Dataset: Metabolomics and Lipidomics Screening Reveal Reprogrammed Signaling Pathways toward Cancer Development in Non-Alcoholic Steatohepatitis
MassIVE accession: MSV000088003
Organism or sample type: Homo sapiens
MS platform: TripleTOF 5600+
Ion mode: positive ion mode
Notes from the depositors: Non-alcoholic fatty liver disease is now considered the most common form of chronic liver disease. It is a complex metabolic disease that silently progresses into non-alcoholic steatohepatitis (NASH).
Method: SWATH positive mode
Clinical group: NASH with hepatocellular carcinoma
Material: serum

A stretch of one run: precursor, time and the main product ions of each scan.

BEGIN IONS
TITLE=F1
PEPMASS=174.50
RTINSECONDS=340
77.038 80
79.054 54
91.054 62
93.070 53
103.054 252
104.057 44
120.081 999
121.084 206
131.049 45
166.087 116
END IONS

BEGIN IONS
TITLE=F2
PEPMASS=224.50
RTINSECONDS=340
120.082 530
146.060 532
149.025 647
159.067 333
163.094 215
166.087 408
174.056 254
192.066 585
205.159 999
209.098 422
210.051 660
211.108 522
219.176 289
220.182 404
END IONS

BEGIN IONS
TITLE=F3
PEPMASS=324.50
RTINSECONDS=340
120.079 581
121.082 86
165.054 66
166.085 999
167.089 158
210.048 76
226.024 94
241.998 71
292.120 53
307.039 70
310.125 149
311.124 75
319.131 153
321.141 115
END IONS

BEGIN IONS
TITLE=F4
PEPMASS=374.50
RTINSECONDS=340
73.046 192
149.022 659
166.086 411
188.067 422
210.049 370
226.026 216
266.999 553
355.069 999
356.069 369
357.071 250
363.156 283
365.109 300
371.097 568
372.103 255
END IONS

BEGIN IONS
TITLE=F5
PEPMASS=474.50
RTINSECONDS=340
207.032 164
221.086 270
226.024 278
295.103 207
341.018 798
342.017 197
343.012 195
369.121 333
429.086 780
430.089 367
431.089 202
445.119 999
446.117 450
447.121 268
END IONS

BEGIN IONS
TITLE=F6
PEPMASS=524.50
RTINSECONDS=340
147.066 202
241.999 236
281.052 999
282.056 300
283.049 193
369.120 241
415.036 239
502.151 198
503.114 461
504.110 237
505.108 225
506.093 193
519.142 326
521.143 248
END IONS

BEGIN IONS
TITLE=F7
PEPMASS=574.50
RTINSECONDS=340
166.082 420
210.045 999
211.059 404
221.081 450
226.023 770
241.996 706
243.997 438
391.091 690
397.115 763
471.055 454
553.204 906
553.259 410
558.195 413
572.318 332
END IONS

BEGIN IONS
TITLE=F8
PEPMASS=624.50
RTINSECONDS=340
221.084 159
226.023 130
241.996 149
269.022 80
281.051 80
355.069 461
356.074 198
357.070 161
400.991 122
610.184 999
611.185 711
612.182 418
613.179 171
614.193 86
END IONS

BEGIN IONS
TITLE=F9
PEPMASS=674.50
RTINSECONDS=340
112.897 228
210.051 301
221.086 416
226.028 625
242.000 999
266.994 234
341.020 672
342.021 239
355.073 539
429.096 390
430.090 364
471.055 225
600.152 252
663.361 251
END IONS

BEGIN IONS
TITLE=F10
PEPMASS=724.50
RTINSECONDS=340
112.896 204
204.037 351
226.026 706
241.998 999
243.002 200
359.913 242
487.014 327
489.026 187
514.041 240
584.175 256
595.128 207
597.087 518
600.152 864
719.841 170
END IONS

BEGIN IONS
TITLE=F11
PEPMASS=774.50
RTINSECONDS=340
226.023 135
241.997 468
355.061 117
503.124 185
750.985 206
758.215 361
758.416 999
759.236 599
759.431 313
760.202 304
761.217 332
764.412 172
765.218 143
767.439 265
END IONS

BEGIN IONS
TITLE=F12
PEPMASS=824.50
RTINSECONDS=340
226.019 305
241.994 499
803.289 264
803.986 266
806.336 266
810.701 445
810.896 444
811.143 999
815.184 445
816.378 266
819.791 269
820.899 514
821.147 469
821.386 560
END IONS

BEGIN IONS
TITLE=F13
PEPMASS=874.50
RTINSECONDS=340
112.894 460
226.026 749
242.001 999
471.044 346
584.151 617
620.888 318
851.414 984
852.359 372
857.347 747
859.840 609
862.401 425
863.864 375
870.002 470
871.393 712
END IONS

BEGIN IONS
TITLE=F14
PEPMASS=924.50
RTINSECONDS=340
242.000 502
611.247 453
740.295 999
741.282 827
852.298 370
869.332 763
870.335 297
905.071 340
906.138 302
906.257 286
908.048 286
910.286 457
910.786 303
922.025 478
END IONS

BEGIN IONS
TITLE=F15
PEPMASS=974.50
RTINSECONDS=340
112.898 49
242.001 92
740.306 83
869.314 60
935.846 82
944.357 161
945.384 93
946.359 67
951.851 41
954.441 73
958.427 62
966.343 999
967.342 401
968.340 116
END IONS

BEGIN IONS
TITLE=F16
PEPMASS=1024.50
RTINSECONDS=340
242.000 569
1004.291 999
1004.836 482
1005.270 579
1008.788 320
1010.267 289
1010.861 256
1011.360 389
1013.319 513
1019.122 257
1021.215 257
1021.404 579
1021.770 386
1022.036 487
END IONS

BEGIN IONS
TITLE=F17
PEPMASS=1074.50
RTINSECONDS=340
112.893 265
204.044 248
226.030 204
242.000 999
1017.171 382
1050.958 291
1055.866 243
1059.793 319
1062.631 244
1064.146 293
1065.807 466
1070.204 196
1070.592 196
1071.791 196
END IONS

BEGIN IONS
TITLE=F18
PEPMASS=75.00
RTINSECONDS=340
51.021 75
53.001 175
55.053 163
56.049 991
57.071 55
58.029 50
59.050 999
60.048 81
61.037 99
67.053 44
69.044 109
72.046 85
72.079 157
END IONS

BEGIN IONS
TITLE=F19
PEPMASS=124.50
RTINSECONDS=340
51.022 137
55.054 132
56.050 318
59.050 188
65.038 124
77.038 470
91.054 213
100.077 813
101.080 157
103.054 607
118.086 380
120.082 999
121.086 157
122.097 128
END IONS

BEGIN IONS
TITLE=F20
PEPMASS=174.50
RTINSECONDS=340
77.038 93
79.053 62
91.053 76
93.069 68
103.053 257
104.057 47
120.079 999
121.083 205
131.049 63
166.086 145
END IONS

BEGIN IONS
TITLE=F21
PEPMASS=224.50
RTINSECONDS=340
91.054 355
118.065 341
120.080 510
121.075 267
146.061 670
149.022 670
166.085 366
177.127 317
192.065 394
205.158 999
209.099 303
210.049 417
211.106 402
220.183 277
END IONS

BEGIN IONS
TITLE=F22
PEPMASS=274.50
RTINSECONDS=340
120.080 129
121.027 41
149.023 999
150.027 142
166.087 74
205.083 77
210.051 47
END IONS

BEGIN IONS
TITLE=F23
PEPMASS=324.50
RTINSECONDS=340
120.080 521
121.083 72
131.048 54
160.075 55
166.086 999
167.089 111
210.051 100
293.122 57
301.142 109
302.208 185
310.132 139
317.119 58
319.136 122
321.148 101
END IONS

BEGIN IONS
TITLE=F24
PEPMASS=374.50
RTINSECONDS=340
149.024 679
166.087 404
188.069 375
210.051 400
226.026 253
241.999 335
267.001 841
351.108 315
355.073 999
356.072 515
357.070 317
363.164 446
365.123 397
371.101 847
END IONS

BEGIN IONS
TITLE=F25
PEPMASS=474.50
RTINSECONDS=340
221.088 255
226.024 372
295.103 190
341.016 999
342.021 402
369.122 253
429.088 668
430.089 316
431.093 214
445.122 990
446.122 311
447.114 307
459.185 319
472.219 228
END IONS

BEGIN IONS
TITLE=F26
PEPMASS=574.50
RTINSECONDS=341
166.087 413
210.049 856
221.086 377
226.024 999
241.997 644
391.099 400
397.115 369
475.062 365
534.208 387
552.190 355
553.194 276
558.238 737
566.349 319
569.324 242
END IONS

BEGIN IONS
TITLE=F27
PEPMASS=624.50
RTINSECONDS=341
221.086 163
226.025 131
241.995 203
281.053 143
355.070 831
356.071 276
357.068 181
400.985 105
415.039 99
610.184 999
611.188 579
612.184 546
613.181 237
617.283 126
END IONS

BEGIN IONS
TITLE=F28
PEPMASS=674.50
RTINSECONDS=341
210.055 376
226.027 852
241.998 838
341.022 463
355.073 664
429.091 999
430.088 441
471.050 441
651.102 355
651.228 376
657.242 377
658.104 472
661.111 378
669.051 333
END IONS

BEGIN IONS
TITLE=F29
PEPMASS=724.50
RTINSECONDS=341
112.895 427
204.046 362
210.052 522
226.021 804
242.000 999
243.990 457
269.027 569
343.123 295
690.312 279
705.084 282
705.333 282
705.917 493
708.207 282
709.741 534
END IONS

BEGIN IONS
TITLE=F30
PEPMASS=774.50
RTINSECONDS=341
226.029 302
242.000 526
281.050 246
415.046 178
430.100 181
503.100 196
514.977 198
750.985 214
758.218 579
758.416 999
759.224 594
759.415 513
760.218 283
761.216 322
END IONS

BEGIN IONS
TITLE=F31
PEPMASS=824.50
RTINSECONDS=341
241.995 788
805.316 751
810.642 681
810.894 411
814.358 410
816.893 723
817.156 726
819.399 548
820.895 482
821.157 999
821.397 792
821.647 656
822.136 549
822.900 412
END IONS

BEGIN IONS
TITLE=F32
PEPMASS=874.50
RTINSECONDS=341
242.004 708
584.148 418
850.862 706
851.419 340
854.744 450
857.029 426
857.481 967
862.188 282
863.328 339
869.324 283
869.910 284
870.389 999
871.368 284
872.142 398
END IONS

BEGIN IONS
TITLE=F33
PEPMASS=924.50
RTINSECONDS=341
497.200 133
611.241 155
612.238 94
677.233 107
723.255 102
740.291 999
741.285 384
742.309 100
851.327 99
852.311 207
869.334 717
870.340 225
909.329 185
910.359 89
END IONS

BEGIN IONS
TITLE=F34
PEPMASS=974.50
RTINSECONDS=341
740.274 55
944.360 393
945.364 188
946.349 79
966.339 999
967.338 543
968.336 218
END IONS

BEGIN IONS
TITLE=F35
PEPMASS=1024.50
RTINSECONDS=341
938.903 112
1002.008 155
1004.289 999
1005.285 466
1007.329 267
1008.279 104
1009.701 91
1010.297 176
1014.106 117
1019.099 104
1020.015 91
1020.294 203
1021.314 104
1021.458 91
END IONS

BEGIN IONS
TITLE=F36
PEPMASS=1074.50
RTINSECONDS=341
241.998 999
895.951 508
924.918 516
1020.253 813
1051.346 550
1053.251 550
1055.783 551
1056.297 551
1056.779 827
1057.284 417
1062.751 691
1064.261 692
1065.225 837
1068.698 555
END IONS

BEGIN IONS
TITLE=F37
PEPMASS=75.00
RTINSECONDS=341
53.002 100
53.038 81
55.055 127
56.049 999
57.034 45
57.071 59
59.049 840
60.046 102
61.028 56
65.039 45
69.046 98
70.065 41
72.043 94
72.080 84
END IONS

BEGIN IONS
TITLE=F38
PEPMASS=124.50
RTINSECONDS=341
51.022 148
55.055 137
56.050 387
58.066 138
59.050 123
77.039 424
82.064 135
91.055 249
100.076 999
101.080 114
103.054 550
118.086 368
120.082 880
121.084 139
END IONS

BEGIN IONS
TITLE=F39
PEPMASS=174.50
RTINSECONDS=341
77.038 74
79.053 56
91.053 60
93.069 49
103.053 240
120.079 999
121.083 177
131.049 43
166.086 106
END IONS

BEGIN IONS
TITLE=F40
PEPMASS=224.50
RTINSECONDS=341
103.040 319
118.066 462
120.079 613
146.060 620
149.022 818
159.066 288
163.094 687
192.066 589
205.157 999
209.102 751
210.049 490
211.110 422
219.175 318
220.183 411
END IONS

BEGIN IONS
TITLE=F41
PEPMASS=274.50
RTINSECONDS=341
120.079 147
121.026 47
149.022 999
150.024 149
150.075 47
166.084 113
205.085 66
210.048 52
END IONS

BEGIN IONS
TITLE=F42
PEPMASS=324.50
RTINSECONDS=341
120.082 714
130.088 110
165.090 97
166.087 999
167.089 129
197.927 108
210.051 138
302.211 348
303.214 95
305.152 92
307.073 151
310.130 229
319.136 182
321.146 126
END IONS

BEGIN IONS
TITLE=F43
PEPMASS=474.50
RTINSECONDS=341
147.064 267
207.030 294
221.081 330
226.022 246
281.049 265
295.104 213
341.013 746
342.019 247
429.086 404
430.082 267
445.117 999
446.119 463
447.120 237
464.180 210
END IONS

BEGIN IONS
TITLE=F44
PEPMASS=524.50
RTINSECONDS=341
147.063 188
221.084 214
226.024 187
241.999 163
281.052 999
282.052 283
283.048 194
326.966 156
341.019 173
417.029 147
503.101 347
504.109 214
505.108 162
519.138 213
END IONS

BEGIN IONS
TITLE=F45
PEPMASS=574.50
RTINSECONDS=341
166.089 326
210.051 378
226.026 461
242.002 999
283.162 271
413.088 385
551.227 570
556.265 253
558.241 448
559.123 381
559.240 277
560.985 256
561.245 321
568.314 256
END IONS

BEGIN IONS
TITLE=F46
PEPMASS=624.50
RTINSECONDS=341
166.086 96
221.084 129
241.999 149
281.053 79
355.070 557
356.077 165
357.072 138
607.248 133
609.794 160
610.184 999
611.184 675
612.186 383
613.185 211
614.190 86
END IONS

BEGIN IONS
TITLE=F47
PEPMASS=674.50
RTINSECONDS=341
112.895 276
207.030 279
226.025 294
241.999 607
341.018 377
355.074 613
429.091 999
430.085 655
431.083 423
650.230 329
655.158 330
656.923 283
663.269 452
672.870 286
END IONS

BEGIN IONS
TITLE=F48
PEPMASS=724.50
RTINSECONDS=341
112.895 352
204.035 247
226.021 652
241.994 740
384.095 224
385.946 225
555.902 270
569.739 273
660.269 220
660.883 294
701.223 227
702.235 303
709.113 228
716.283 999
END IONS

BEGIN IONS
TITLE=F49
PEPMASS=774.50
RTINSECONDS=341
241.998 239
555.208 140
751.012 129
751.227 119
751.663 129
753.322 170
758.210 285
758.277 209
758.408 999
759.220 415
759.321 224
759.424 389
760.210 285
762.227 182
END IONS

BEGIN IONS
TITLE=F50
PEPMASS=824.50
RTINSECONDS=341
226.025 525
241.997 999
355.068 578
806.863 659
811.405 792
811.902 495
813.081 579
816.293 745
817.303 503
819.238 753
821.146 460
821.404 833
821.660 754
822.667 503
END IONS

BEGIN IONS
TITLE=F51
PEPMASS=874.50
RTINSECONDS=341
112.896 373
226.028 369
241.998 491
851.403 406
852.270 307
857.401 475
860.207 272
864.894 273
866.190 273
867.371 478
868.345 273
868.790 410
869.314 999
870.346 999
END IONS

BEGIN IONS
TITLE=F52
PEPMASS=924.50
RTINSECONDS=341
497.199 106
594.214 75
611.245 198
612.240 76
723.267 79
740.284 999
741.288 501
742.289 121
851.319 95
852.310 367
853.311 115
869.334 756
870.334 412
871.331 136
END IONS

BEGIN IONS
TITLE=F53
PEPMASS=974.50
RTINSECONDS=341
740.279 94
869.325 66
927.339 44
944.360 204
945.347 62
966.341 999
967.346 617
968.349 243
969.359 60
END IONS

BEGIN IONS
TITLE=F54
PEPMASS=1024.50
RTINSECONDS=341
242.004 67
929.270 43
986.308 63
1002.259 45
1004.298 999
1004.402 45
1005.293 355
1006.296 264
1007.294 86
1010.327 297
1011.327 68
1012.324 100
1020.288 284
1022.279 160
END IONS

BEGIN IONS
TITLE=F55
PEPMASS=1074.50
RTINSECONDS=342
241.999 522
1032.347 450
1048.268 999
1049.295 420
1051.273 363
1051.776 541
1054.270 393
1059.195 362
1059.535 483
1060.235 362
1064.247 729
1065.245 819
1066.631 726
1067.228 363
END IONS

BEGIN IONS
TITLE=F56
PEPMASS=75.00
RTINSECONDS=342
53.002 115
53.038 88
55.018 61
55.054 298
56.049 999
57.068 46
58.062 42
59.049 797
60.044 63
61.039 152
69.044 137
70.065 129
72.045 83
72.079 128
END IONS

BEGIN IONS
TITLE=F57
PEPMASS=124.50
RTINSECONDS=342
51.023 116
55.054 115
56.050 380
58.065 153
59.050 170
65.038 126
77.039 502
91.054 213
93.065 109
100.076 999
101.080 145
103.054 481
118.088 251
120.082 651
END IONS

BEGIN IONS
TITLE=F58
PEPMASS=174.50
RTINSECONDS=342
77.038 60
79.053 55
91.053 52
93.069 62
103.053 231
104.057 50
107.048 47
120.079 999
121.082 221
131.048 68
149.059 42
166.086 146
END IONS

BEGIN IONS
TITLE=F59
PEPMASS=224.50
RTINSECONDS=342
87.043 359
103.038 599
118.064 331
120.079 538
146.058 579
149.022 999
163.095 916
192.065 544
205.156 762
209.099 802
210.050 406
211.105 430
217.104 527
220.183 327
END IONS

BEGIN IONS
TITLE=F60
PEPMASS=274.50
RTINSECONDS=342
120.082 123
121.029 57
149.024 999
150.027 127
150.079 71
166.086 89
205.087 71
END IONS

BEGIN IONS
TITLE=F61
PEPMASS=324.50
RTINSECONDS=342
120.082 694
130.087 114
147.114 111
166.087 999
167.091 140
301.144 129
302.209 419
303.212 110
305.143 110
307.082 102
310.132 216
317.121 90
319.142 119
321.130 158
END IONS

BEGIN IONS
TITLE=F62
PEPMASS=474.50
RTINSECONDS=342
221.085 453
281.054 261
341.018 999
342.020 304
343.018 266
369.121 370
429.088 786
430.089 314
435.169 267
445.122 832
446.118 443
462.148 274
464.177 264
472.688 453
END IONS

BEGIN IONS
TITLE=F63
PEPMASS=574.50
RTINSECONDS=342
166.087 672
221.088 224
222.087 291
226.020 488
241.998 421
375.881 219
444.131 238
480.987 262
551.221 423
558.229 999
559.225 248
567.292 285
571.174 216
571.312 412
END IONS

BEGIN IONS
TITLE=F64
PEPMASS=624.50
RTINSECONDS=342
221.083 157
241.995 93
266.995 80
281.054 172
355.070 533
356.069 180
357.068 164
608.349 77
610.182 999
611.181 657
611.279 95
612.188 502
613.178 143
615.188 86
END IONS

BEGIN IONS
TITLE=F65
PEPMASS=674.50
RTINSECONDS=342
112.898 282
226.023 447
242.000 625
341.017 414
355.068 288
356.075 272
429.094 999
430.074 250
651.362 488
652.793 326
653.353 308
657.124 266
665.323 516
670.165 412
END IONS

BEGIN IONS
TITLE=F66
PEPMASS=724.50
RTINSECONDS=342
112.896 257
204.048 156
226.021 242
242.000 444
701.777 232
707.261 193
708.324 409
710.389 193
713.569 271
716.306 999
717.298 234
717.952 194
718.330 312
721.346 195
END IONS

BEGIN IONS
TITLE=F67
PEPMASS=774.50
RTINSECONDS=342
112.899 110
242.001 118
555.215 187
751.008 186
751.334 207
758.241 506
758.417 999
759.237 417
759.301 241
759.440 241
760.219 505
761.231 482
762.233 153
767.658 110
END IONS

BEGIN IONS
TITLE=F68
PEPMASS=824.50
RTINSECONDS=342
241.995 297
355.075 284
735.824 171
798.425 179
804.446 179
810.626 180
811.157 405
811.405 360
813.361 999
814.382 270
818.253 361
821.156 522
821.661 432
821.901 274
END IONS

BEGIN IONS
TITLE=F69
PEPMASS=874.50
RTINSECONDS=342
242.000 229
604.793 125
740.279 207
824.055 145
852.272 428
854.113 148
857.385 334
859.383 111
861.620 112
863.325 186
869.328 999
869.973 411
870.349 584
871.350 356
END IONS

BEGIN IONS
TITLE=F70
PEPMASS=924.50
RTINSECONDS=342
497.193 169
611.241 187
612.233 87
722.267 83
723.263 90
740.285 999
741.285 384
742.290 114
852.299 238
869.329 715
870.330 408
871.340 116
909.326 76
910.299 97
END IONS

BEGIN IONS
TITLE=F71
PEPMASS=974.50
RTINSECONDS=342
740.295 108
852.302 40
869.319 96
927.331 63
944.358 596
945.364 289
946.357 126
966.345 999
967.346 521
968.346 198
END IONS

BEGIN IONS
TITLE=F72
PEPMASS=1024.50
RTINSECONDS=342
988.332 97
1003.614 84
1004.297 999
1005.305 615
1006.290 281
1007.289 99
1010.315 331
1011.279 91
1012.424 53
1017.788 53
1020.281 303
1021.242 53
1021.304 111
1022.256 172
END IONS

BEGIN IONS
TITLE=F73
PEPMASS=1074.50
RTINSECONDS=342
112.895 416
114.895 274
241.995 224
982.314 423
1048.281 382
1054.196 219
1054.737 548
1055.260 274
1058.237 221
1064.226 776
1064.284 583
1065.248 999
1070.234 607
1071.288 251
END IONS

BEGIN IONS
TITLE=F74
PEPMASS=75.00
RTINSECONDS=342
53.001 123
55.055 159
56.049 999
57.033 67
59.049 689
61.034 115
69.042 77
70.065 52
72.047 74
72.079 91
END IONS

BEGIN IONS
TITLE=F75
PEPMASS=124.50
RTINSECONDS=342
51.022 144
56.050 341
58.065 193
59.049 167
65.038 128
77.038 453
82.065 112
91.053 264
100.076 999
101.078 119
103.055 459
118.087 244
120.081 650
121.084 111
END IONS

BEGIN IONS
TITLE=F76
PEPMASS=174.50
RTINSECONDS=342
77.039 128
79.055 73
91.056 87
93.071 76
103.055 380
104.059 45
107.050 40
120.082 999
121.084 164
131.050 52
166.087 103
END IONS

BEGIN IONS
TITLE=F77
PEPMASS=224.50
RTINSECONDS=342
87.045 256
103.040 353
120.081 321
133.085 258
146.061 368
149.023 649
163.095 750
195.122 414
205.159 999
209.102 649
210.052 285
211.105 300
217.107 699
220.181 336
END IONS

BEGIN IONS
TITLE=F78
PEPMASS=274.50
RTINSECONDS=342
120.081 105
121.028 41
149.023 999
150.027 120
150.078 184
166.085 83
205.087 70
END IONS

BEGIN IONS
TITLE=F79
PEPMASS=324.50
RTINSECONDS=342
69.070 103
84.080 110
120.081 529
130.085 247
147.112 227
166.086 999
180.087 217
301.148 137
302.208 911
303.214 206
306.173 115
310.132 242
319.135 183
321.134 159
END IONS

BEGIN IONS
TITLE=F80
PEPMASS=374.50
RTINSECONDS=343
73.045 420
120.080 297
149.022 641
166.086 404
210.049 241
266.998 881
267.997 236
354.173 220
355.070 999
356.069 224
357.064 223
363.151 398
365.111 398
371.107 651
END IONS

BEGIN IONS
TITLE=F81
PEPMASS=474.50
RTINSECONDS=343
147.067 338
187.070 338
221.083 324
240.137 305
341.019 999
342.017 297
429.087 881
430.090 385
435.166 329
445.122 990
446.123 556
462.150 354
464.169 459
472.681 672
END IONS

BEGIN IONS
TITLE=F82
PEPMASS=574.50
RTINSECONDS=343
166.086 891
221.084 494
223.075 554
226.024 520
241.993 437
543.265 474
551.224 657
552.224 483
553.166 481
556.285 660
558.225 999
559.224 541
563.197 785
571.263 429
END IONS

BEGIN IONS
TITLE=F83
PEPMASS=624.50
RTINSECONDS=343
221.080 122
226.022 93
241.997 108
281.053 153
355.067 606
356.074 210
357.073 111
609.753 93
610.180 999
611.187 654
612.178 465
613.193 242
614.198 122
617.265 99
END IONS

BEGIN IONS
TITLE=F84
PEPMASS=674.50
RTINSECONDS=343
112.894 197
226.026 197
241.998 257
281.046 188
341.018 426
343.016 170
355.072 372
356.060 237
369.119 190
429.090 999
430.088 424
431.084 369
651.304 300
670.875 170
END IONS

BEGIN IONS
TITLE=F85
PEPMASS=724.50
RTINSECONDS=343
112.896 186
204.041 157
241.996 418
701.260 173
702.352 434
704.364 231
712.815 145
713.328 261
716.309 999
717.277 176
717.316 292
718.293 132
718.900 350
719.250 233
END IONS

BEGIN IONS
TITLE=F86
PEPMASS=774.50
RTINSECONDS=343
226.026 193
242.000 270
429.087 167
750.997 171
754.271 342
758.217 275
758.425 999
759.221 293
759.289 190
759.419 362
760.220 250
764.994 155
765.340 147
765.660 155
END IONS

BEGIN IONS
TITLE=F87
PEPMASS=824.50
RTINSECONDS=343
242.000 364
355.076 341
803.685 293
807.312 588
810.884 294
811.398 295
813.379 999
814.370 443
816.984 296
820.894 448
821.158 410
821.397 667
821.916 519
822.653 746
END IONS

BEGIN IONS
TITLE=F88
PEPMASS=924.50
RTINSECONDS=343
497.201 114
611.239 223
612.235 86
723.263 122
740.287 999
741.285 537
742.289 103
851.320 84
852.298 280
853.308 121
869.326 816
870.331 437
871.332 130
909.322 149
END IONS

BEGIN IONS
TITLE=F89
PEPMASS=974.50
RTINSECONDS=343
740.286 49
869.332 51
927.342 42
944.363 400
945.362 203
946.377 57
966.343 999
967.346 488
968.353 170
969.344 41
END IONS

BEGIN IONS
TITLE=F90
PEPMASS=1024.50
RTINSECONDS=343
982.373 58
988.298 54
1003.444 69
1004.296 999
1005.302 346
1006.305 233
1007.307 163
1010.295 148
1011.308 168
1011.512 62
1012.328 129
1020.269 364
1021.254 106
1022.268 94
END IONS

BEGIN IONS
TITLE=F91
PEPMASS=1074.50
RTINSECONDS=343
112.894 253
242.000 581
982.256 370
983.306 293
1026.293 379
1032.283 271
1042.266 846
1043.238 545
1048.326 273
1055.205 274
1058.249 331
1064.240 999
1066.225 276
1070.237 529
END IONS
